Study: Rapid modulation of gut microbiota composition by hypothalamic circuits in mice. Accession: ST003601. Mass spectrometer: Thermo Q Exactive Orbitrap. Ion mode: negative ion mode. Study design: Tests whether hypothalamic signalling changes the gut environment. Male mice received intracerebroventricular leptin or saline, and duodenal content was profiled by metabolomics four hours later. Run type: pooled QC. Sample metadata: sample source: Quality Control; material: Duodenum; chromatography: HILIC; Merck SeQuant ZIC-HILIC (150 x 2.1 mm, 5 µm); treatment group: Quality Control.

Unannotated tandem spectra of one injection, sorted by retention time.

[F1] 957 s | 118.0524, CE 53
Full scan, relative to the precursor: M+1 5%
HIGH (40-100%): 74.0250 72.0093. MID (10-40%): 98.7685 94.3618 91.1856 70.5104 53.5599.

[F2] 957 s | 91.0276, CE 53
HIGH (40-100%): 60.6899.

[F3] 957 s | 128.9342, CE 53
HIGH (40-100%): 91.9912 84.9438. MID (10-40%): 84.4748 50.2572.

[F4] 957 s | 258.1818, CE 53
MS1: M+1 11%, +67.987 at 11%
HIGH (40-100%): 258.1836 190.9540 184.9865 163.0240 162.9982 145.0993 115.9764.

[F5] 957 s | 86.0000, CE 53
HIGH (40-100%): 86.0003. MID (10-40%): 63.3354 61.8603 59.8490 54.1253 51.3331 50.7862.

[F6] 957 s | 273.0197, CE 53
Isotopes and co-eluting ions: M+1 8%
HIGH (40-100%): 170.2012 89.0250 79.0863 68.9958.

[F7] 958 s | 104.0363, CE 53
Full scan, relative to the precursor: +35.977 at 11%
HIGH (40-100%): 104.0365 74.0250 72.0094 56.9431.

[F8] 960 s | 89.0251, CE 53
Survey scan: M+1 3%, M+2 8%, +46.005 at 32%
HIGH (40-100%): 89.0252. LOW (0-10%): 63.4212 53.7725.

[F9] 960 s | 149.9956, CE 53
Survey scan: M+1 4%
HIGH (40-100%): 102.3392 102.2077 101.5513 84.3940.

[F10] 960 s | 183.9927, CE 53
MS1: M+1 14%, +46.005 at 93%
HIGH (40-100%): 69.9993 68.9959. MID (10-40%): 113.9906 91.9918 72.8833.

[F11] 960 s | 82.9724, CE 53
HIGH (40-100%): 79.8124 73.0046 72.9224 53.7987 50.4377.

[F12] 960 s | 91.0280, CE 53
HIGH (40-100%): 85.5266 81.0792 72.7054 65.2008 61.6219.

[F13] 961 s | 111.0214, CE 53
HIGH (40-100%): 111.0213 78.9594 64.7217. MID (10-40%): 99.1841 70.2886 63.3734.

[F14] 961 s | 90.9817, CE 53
HIGH (40-100%): 84.8185 71.2122 71.2032 64.2981 61.5244 60.3781 58.7611.

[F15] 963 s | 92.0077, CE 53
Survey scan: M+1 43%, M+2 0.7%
HIGH (40-100%): 87.1625.

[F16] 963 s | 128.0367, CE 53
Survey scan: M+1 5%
HIGH (40-100%): 128.0367. LOW (0-10%): 115.1222 91.9907 69.0658 64.8953.

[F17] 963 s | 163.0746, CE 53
HIGH (40-100%): 163.0747 100.0577. MID (10-40%): 145.0519 118.0820 91.9906 87.0543 86.0465 72.0348 71.0459. LOW (0-10%): 84.0767 61.9884.

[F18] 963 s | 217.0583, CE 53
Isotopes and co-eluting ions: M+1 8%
HIGH (40-100%): 61.9884.

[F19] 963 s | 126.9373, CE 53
HIGH (40-100%): 91.9923 82.9467. MID (10-40%): 117.9460 110.1490 100.1334.

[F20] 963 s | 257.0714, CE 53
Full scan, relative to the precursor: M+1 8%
HIGH (40-100%): 218.8266 177.8807 91.9909 73.0779.

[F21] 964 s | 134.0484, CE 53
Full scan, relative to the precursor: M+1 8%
HIGH (40-100%): 134.0484. MID (10-40%): 107.0376 92.0265 84.9015 65.0148 64.9607 56.9815.

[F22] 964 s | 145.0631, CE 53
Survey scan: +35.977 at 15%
HIGH (40-100%): 119.1344 96.1705 93.7868 91.9913 63.6784 60.7614 58.1587.

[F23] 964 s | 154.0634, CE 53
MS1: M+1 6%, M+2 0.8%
HIGH (40-100%): 94.0500 91.9928 68.0337. MID (10-40%): 149.0671 110.0559 93.0469.

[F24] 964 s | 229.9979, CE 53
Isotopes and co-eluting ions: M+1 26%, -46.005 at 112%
HIGH (40-100%): 68.9959. MID (10-40%): 138.9007 131.9816 113.9901 113.0284 91.9896 74.9005 69.9994.

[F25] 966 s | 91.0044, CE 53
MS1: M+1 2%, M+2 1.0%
HIGH (40-100%): 77.3413 75.5840 65.2496 61.5147 59.2445 53.5431 51.1792.

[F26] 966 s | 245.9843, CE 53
HIGH (40-100%): 61.9883. LOW (0-10%): 145.4580 94.1698 91.9926 91.0350 58.6080.

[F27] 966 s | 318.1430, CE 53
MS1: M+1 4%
HIGH (40-100%): 297.8023 211.1920 163.0746 100.0578 93.0468 91.9930 63.0306.

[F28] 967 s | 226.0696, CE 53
HIGH (40-100%): 61.9884. LOW (0-10%): 176.8675 120.1511 105.0349 91.9927 75.9821 55.9983.

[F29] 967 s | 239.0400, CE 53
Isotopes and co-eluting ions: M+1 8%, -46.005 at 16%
HIGH (40-100%): 61.9885. MID (10-40%): 170.8281 154.0636 119.1578 104.9681 93.0472 91.9898 81.0794.

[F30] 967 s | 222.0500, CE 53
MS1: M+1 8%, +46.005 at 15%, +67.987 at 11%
HIGH (40-100%): 154.0640 126.0545 93.0469 91.9950 91.9895. MID (10-40%): 58.9359.

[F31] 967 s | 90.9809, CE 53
HIGH (40-100%): 70.8131 60.7723 58.6665 56.9212 50.3804.

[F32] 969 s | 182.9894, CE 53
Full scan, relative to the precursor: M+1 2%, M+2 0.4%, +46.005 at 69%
HIGH (40-100%): 68.9958. MID (10-40%): 112.9871.

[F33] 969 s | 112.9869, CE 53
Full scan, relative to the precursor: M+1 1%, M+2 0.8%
HIGH (40-100%): 68.9959. LOW (0-10%): 112.9868.

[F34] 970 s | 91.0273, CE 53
HIGH (40-100%): 81.3982 77.3923 51.4719.

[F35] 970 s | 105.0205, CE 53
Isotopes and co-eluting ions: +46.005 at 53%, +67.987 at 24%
HIGH (40-100%): 59.0138. MID (10-40%): 91.9918 84.5192 78.6757 72.1268 60.1064 50.9573.

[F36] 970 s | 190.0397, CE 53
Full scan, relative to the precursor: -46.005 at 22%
HIGH (40-100%): 154.0639 93.0469 91.9899. MID (10-40%): 105.6655 73.6279 73.3679 59.6497 53.6794 53.3123.

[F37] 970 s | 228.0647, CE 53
HIGH (40-100%): 91.9903 78.9594. MID (10-40%): 113.8478 60.0779.

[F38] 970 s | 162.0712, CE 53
HIGH (40-100%): 129.7518 91.9888 75.4456 62.3839 61.7997 57.2673.

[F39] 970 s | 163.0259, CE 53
HIGH (40-100%): 100.0578. MID (10-40%): 145.0512 87.0538 86.0461 75.0132 72.0345 71.0456. LOW (0-10%): 145.0614 127.0542 118.0820 116.0657 67.0768 54.9603.

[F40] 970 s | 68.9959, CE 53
HIGH (40-100%): 53.9476.

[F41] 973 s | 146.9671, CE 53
HIGH (40-100%): 61.9883. LOW (0-10%): 98.4172 79.0234 76.7269 68.5725 66.9795 53.6649 51.5233 51.1560.

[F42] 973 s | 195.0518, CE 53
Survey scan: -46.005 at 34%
HIGH (40-100%): 127.0184 108.5298 91.9892 84.6581 65.7936 55.2957 52.7712 50.7777.

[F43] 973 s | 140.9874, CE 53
HIGH (40-100%): 91.2876 72.2813 59.2258.

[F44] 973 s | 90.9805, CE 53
HIGH (40-100%): 76.3080 56.1805 52.5184 50.8235.

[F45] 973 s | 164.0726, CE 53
HIGH (40-100%): 148.4868 113.6535 111.2564 97.9907 79.9160 72.1634.

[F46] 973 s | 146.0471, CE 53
HIGH (40-100%): 102.0568 91.9924 91.9873 61.0226.

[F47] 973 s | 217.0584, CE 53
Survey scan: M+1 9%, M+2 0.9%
HIGH (40-100%): 91.9921 61.9883. MID (10-40%): 164.0097 134.8992 100.9955.

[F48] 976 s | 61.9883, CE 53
HIGH (40-100%): 61.9884.

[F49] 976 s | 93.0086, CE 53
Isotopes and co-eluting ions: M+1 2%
HIGH (40-100%): 81.1773 51.7038.

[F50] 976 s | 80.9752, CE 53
HIGH (40-100%): 76.4443 63.4854 56.3418.

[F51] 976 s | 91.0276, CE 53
HIGH (40-100%): 69.8594 55.5211 51.5030.

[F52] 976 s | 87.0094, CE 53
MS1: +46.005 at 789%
HIGH (40-100%): 79.4531 72.2831 71.4624 65.6733 63.4313.

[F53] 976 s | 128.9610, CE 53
HIGH (40-100%): 91.9923 84.9436.

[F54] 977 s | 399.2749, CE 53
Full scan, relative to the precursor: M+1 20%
HIGH (40-100%): 266.8041 91.9922 86.8536 86.7156 85.3806.

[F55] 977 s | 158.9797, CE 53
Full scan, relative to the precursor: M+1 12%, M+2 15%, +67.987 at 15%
HIGH (40-100%): 152.1988 130.9853 102.9898 50.9660.

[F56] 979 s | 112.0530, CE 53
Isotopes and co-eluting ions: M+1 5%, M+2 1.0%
HIGH (40-100%): 112.0531. LOW (0-10%): 101.9792 91.9895 79.2685 72.8525 64.7369.

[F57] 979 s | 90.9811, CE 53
HIGH (40-100%): 78.2744.

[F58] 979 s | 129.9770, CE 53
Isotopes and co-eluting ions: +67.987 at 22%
HIGH (40-100%): 61.9883. MID (10-40%): 99.1037. LOW (0-10%): 121.0903 82.4723 71.8399 70.1834 66.5457.

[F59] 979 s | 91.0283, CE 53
HIGH (40-100%): 68.4102 65.8391 63.1647 55.2498 50.6940.

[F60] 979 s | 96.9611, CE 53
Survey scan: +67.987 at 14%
HIGH (40-100%): 96.9611 79.9577 78.9594. LOW (0-10%): 91.9926.

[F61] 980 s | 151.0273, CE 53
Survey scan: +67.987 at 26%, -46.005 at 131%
HIGH (40-100%): 151.0277 90.9291 59.1016 54.2935 53.9206.

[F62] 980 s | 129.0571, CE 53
HIGH (40-100%): 84.9438 82.5478 79.1624 69.3279 59.6095 56.5659 53.4659 51.5530 51.5181.

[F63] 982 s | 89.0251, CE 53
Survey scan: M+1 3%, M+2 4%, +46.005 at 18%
HIGH (40-100%): 89.0251. LOW (0-10%): 84.1656 71.0140 67.8634 65.7163 64.5752 63.4590 56.0019 53.4189 51.1278.

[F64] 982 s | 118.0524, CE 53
HIGH (40-100%): 74.0250. MID (10-40%): 118.0532 112.0923 91.9895 72.0095.

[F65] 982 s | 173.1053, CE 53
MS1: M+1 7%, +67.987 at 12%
HIGH (40-100%): 131.0840. MID (10-40%): 173.1039 154.9491 151.9188 69.8812.

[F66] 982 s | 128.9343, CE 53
HIGH (40-100%): 84.9438. MID (10-40%): 91.9911 68.0455 62.0264.

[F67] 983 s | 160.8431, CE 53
HIGH (40-100%): 160.8433 150.0156 91.9916 54.9480. MID (10-40%): 53.9107.

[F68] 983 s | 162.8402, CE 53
HIGH (40-100%): 162.8406 100.0577 91.9910 61.9884.

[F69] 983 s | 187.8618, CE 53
HIGH (40-100%): 141.8688 87.7882 61.9884. MID (10-40%): 132.4956 98.7573 95.5290 87.4985 75.7327 67.8049 66.9207 53.8061 51.1383.

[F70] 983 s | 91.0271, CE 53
HIGH (40-100%): 74.1130 67.0345 65.8354.

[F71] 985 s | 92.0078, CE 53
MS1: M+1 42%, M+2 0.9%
HIGH (40-100%): 83.2105 81.6459 77.5297 59.9154 53.8316 51.4561 50.3201 50.2924.

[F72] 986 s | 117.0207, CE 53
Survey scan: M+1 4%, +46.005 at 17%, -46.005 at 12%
HIGH (40-100%): 73.0297. MID (10-40%): 117.0210 80.9097. LOW (0-10%): 66.6964 61.1415 54.8619.

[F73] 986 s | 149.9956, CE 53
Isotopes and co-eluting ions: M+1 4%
HIGH (40-100%): 138.2863 76.4276 60.8805.

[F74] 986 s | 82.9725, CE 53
HIGH (40-100%): 61.0242 59.3042 59.2448 54.4370.

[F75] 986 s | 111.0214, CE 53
HIGH (40-100%): 111.0214. MID (10-40%): 91.9933 91.1774 85.5427 75.5856 67.5271 62.3095 59.1492.

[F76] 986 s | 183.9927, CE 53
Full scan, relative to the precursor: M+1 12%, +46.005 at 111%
HIGH (40-100%): 69.9993 68.9959. MID (10-40%): 170.8351 134.9588 128.9972 113.9908 86.9219 56.9150.

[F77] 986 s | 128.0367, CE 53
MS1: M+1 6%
HIGH (40-100%): 91.9913 84.9438. MID (10-40%): 86.7217 62.9803.

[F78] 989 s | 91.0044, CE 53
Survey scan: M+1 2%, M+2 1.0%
HIGH (40-100%): 89.3714 80.9471 63.6544.

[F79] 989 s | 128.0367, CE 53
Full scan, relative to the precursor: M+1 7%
HIGH (40-100%): 128.0368. LOW (0-10%): 91.9903 53.8162.

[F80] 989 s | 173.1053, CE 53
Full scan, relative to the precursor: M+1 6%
HIGH (40-100%): 132.0879 61.9884. MID (10-40%): 135.1374 131.0839 62.0940.

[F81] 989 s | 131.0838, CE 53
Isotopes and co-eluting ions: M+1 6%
HIGH (40-100%): 129.1743 91.9897 76.8893 75.0328.

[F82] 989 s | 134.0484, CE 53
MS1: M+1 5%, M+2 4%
HIGH (40-100%): 134.0486 107.0375. MID (10-40%): 91.9927 73.6631 50.5853.

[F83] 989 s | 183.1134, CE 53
HIGH (40-100%): 68.9959. MID (10-40%): 112.9871.

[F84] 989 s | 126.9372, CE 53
HIGH (40-100%): 91.9942 91.9882 82.9466. MID (10-40%): 93.0365.

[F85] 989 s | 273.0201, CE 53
HIGH (40-100%): 91.9882 89.0253 68.9959. MID (10-40%): 117.9959 95.9642 50.0701.

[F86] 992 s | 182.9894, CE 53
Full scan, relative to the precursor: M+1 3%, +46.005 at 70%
HIGH (40-100%): 68.9959. MID (10-40%): 112.9871.

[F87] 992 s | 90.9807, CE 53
HIGH (40-100%): 62.7841 59.1234 55.3583 55.2199.

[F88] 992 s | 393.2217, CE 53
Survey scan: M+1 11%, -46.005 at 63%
HIGH (40-100%): 131.0839 91.9910. MID (10-40%): 267.1902 197.2373 60.0493.

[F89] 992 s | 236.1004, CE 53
HIGH (40-100%): 61.9883. MID (10-40%): 150.1298 91.9920. LOW (0-10%): 194.7976 75.9913.

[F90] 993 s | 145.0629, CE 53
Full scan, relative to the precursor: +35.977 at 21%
HIGH (40-100%): 91.9928 66.9390 63.0063 57.0500.

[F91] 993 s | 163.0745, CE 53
HIGH (40-100%): 91.9906. MID (10-40%): 99.8934 98.0763 71.9892 61.0642.
